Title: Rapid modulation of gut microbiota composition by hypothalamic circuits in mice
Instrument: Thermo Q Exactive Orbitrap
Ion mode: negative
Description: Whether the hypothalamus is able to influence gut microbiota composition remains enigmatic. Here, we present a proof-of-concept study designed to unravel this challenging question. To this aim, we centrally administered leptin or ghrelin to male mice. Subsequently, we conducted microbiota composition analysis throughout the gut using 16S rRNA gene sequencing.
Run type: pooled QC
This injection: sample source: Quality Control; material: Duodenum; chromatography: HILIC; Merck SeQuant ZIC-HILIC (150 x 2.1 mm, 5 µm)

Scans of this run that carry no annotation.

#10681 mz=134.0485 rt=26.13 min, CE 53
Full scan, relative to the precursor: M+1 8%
134.0489:100
107.0377:42
91.9958:19
91.9901:57

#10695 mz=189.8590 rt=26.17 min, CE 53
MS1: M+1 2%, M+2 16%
189.8594:7
161.8771:39
143.8666:58
61.9883:100

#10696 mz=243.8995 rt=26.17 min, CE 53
243.9004:5
129.0988:3
91.9913:4
89.9267:4
67.0813:2
66.9879:2
61.9883:100

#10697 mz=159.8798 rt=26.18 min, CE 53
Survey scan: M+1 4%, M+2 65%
159.8803:90
141.8694:100
108.0422:13
91.9929:19
91.9857:13
61.9884:51
58.0707:10

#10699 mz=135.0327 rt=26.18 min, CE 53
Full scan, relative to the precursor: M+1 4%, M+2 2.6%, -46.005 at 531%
135.0327:64
92.0264:100
91.9918:10
89.0251:10
66.0098:13
65.0146:48

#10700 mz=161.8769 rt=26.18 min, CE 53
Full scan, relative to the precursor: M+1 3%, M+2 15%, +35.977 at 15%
161.8776:67
143.8663:100
91.9914:31
80.0455:17
61.9886:18

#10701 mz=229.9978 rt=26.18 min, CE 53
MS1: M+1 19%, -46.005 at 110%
113.9904:18
112.9873:11
72.9799:5
69.9992:33
68.9958:100
51.0181:5

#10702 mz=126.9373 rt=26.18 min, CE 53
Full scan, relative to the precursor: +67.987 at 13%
82.9852:17
82.9466:100
79.8387:18
73.9714:14
71.6747:17
71.3982:15
71.3401:15
69.7003:14
59.7060:15

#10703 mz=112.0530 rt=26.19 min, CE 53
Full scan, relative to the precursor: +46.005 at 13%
112.0531:100
85.0197:7
69.7067:9
58.8023:8

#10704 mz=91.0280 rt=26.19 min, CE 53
68.1287:99
60.3848:90
60.3483:92
52.7985:100

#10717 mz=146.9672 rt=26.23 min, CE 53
61.9884:100

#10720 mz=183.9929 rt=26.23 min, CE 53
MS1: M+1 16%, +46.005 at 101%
113.9908:21
112.9867:12
91.9939:9
91.9888:14
69.9992:45
68.9959:100
57.9757:19

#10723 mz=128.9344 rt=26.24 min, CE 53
91.9895:23
84.9435:100
78.2404:19
63.3481:21
52.4536:19

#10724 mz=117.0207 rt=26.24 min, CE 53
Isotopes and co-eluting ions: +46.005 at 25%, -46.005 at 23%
117.0211:28
99.9273:35
77.8832:14
73.0297:100

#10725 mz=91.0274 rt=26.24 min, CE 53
73.4264:87
68.9622:89
68.1805:84
63.3393:82
55.2282:100
53.8572:95

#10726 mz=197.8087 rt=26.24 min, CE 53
162.8408:21
153.8442:10
91.9927:12
74.0922:7
61.9883:100

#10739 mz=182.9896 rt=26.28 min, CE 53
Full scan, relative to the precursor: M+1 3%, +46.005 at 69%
112.9872:24
68.9959:100

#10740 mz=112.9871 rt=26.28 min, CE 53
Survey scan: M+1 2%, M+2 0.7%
112.9871:4
68.9959:100

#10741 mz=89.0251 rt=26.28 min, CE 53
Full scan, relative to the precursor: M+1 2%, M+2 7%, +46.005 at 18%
89.0251:100
87.0097:3
71.0142:5
68.8952:2

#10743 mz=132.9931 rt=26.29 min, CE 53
115.0054:31
75.0291:14
71.0143:25
68.9958:100
55.0504:13
53.0255:12

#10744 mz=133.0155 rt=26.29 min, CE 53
115.0053:39
112.9871:21
96.0063:20
91.9906:23
80.9450:15
68.9958:100
56.9827:13

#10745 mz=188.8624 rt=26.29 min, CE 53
160.8805:15
142.8697:14
124.8925:16
118.0538:7
62.9856:10
61.9885:100
52.0240:7

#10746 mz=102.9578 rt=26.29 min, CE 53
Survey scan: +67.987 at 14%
91.9911:100
75.6693:73
50.2464:59

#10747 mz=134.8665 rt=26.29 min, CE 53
134.8668:100
120.9532:14
92.0262:90
89.0250:25
66.0098:26
65.0146:53
60.0748:13

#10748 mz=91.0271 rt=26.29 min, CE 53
87.8131:100
59.9832:78
54.4008:77

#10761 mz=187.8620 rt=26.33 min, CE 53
187.8621:7
159.8801:44
141.8695:62
61.9883:100

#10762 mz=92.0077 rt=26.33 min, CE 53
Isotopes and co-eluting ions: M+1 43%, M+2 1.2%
87.6524:90
85.3113:92
74.8521:85
61.5567:100
59.9780:99
55.0776:81
53.7785:94
51.4564:80

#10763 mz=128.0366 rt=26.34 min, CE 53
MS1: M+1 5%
128.0368:100
91.9911:16
62.5542:9
50.1061:6

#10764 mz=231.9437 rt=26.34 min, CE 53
112.0193:3
105.0782:3
99.9271:9
61.9884:100

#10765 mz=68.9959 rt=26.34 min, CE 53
63.1675:100

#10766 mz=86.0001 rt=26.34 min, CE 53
86.0001:100
54.1954:15

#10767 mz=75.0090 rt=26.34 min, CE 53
75.0090:100
72.9935:18
53.3766:11

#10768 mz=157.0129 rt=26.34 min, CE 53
150.5965:36
148.8033:36
107.9762:41
89.8098:35
89.0252:100
55.8386:37
54.0929:30
53.9335:38
53.5083:33

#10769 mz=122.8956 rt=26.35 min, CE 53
105.2531:71
93.9576:62
91.9910:100
52.5894:59

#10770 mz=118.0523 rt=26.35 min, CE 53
90.4413:43
86.6975:50
75.2998:46
74.0251:100
71.6209:45
70.1884:49
62.2033:40
56.3216:36

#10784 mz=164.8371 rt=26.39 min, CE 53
164.8374:100
91.9893:10
83.0921:7
61.9930:7
53.9282:7
52.0679:6

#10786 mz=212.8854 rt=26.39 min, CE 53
184.9029:14
120.9004:87
61.9884:100
53.9834:8

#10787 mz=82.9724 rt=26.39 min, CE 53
76.3800:88
66.7875:83
55.9380:77
53.1599:100

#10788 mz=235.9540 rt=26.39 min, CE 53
186.5043:9
107.4914:8
83.0790:7
61.9884:100

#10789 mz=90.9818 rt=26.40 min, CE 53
86.7113:100
57.1549:78

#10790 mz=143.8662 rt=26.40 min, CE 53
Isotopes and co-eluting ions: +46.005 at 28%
68.1441:100
54.3582:91

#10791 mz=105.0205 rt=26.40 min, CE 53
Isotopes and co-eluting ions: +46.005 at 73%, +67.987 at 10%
91.9924:27
59.0138:100
54.6302:10
52.4560:10

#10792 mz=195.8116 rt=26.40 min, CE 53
160.8439:100
113.9668:31
103.9211:48
91.9915:43
74.9141:27
61.9885:98

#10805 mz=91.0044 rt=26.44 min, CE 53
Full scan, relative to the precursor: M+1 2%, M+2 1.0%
73.9124:82
64.4740:90
59.9238:74
59.6551:89
59.4158:100
54.4894:77

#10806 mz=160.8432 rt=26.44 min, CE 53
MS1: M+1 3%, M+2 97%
160.8435:100
91.9931:3
71.2447:2
62.4587:2

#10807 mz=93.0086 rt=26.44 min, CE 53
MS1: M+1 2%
93.0107:100
86.7050:48
65.0147:65

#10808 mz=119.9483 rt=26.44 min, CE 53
61.9883:100

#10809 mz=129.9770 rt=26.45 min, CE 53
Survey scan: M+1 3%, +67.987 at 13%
92.8163:3
91.9747:3
78.5989:3
71.2157:3
70.1201:2
69.6780:3
68.2950:2
61.9884:100
57.3232:2

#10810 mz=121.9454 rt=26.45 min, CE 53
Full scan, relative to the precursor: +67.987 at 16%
94.0313:5
91.9924:12
90.9680:5
61.9883:100

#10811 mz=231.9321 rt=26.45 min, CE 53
219.7485:4
164.0039:4
99.9270:10
61.9883:100

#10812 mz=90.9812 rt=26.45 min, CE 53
60.7654:97
57.2528:100
54.0307:96

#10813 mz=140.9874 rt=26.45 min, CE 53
130.8426:50
91.9936:100
91.9882:74
59.0256:43
57.9707:44
55.9752:37

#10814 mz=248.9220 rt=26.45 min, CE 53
239.9763:28
122.7221:29
101.5650:27
99.9274:100
91.9904:43

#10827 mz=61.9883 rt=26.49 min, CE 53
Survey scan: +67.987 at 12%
61.9884:100

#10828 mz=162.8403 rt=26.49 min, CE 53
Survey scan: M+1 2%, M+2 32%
162.8405:100
111.8658:3
107.0489:2
91.9932:6
91.9876:3
75.9948:2
61.9884:29
61.0172:3

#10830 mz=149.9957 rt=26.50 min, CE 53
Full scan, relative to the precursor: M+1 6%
149.9956:100
95.7851:29
55.3446:25

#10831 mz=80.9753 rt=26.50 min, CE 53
63.4984:97
61.0431:100

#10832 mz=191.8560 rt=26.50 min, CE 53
191.8564:6
163.8741:33
145.8637:51
91.9924:4
64.9557:4
61.9884:100

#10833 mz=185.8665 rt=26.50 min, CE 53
180.2128:7
157.8844:32
139.8742:62
135.0370:6
133.0222:7
91.9918:8
76.0766:6
61.9883:100
57.9756:7

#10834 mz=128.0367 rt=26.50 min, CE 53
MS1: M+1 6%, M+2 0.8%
115.7084:24
91.9904:41
88.2564:22
84.9438:100
80.7799:29
72.7751:27
65.4572:23
59.2223:23
58.2677:21

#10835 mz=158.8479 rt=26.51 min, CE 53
158.8481:100
115.8065:38
98.1768:30
90.3727:30
81.2965:28
57.0089:26
53.7757:28

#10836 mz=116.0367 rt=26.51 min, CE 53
71.0790:86
69.9157:84
64.1181:78
51.4495:73
51.4469:100

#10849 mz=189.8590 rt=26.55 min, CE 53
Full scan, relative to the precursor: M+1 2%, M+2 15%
189.8593:5
161.8771:40
143.8666:59
61.9883:100
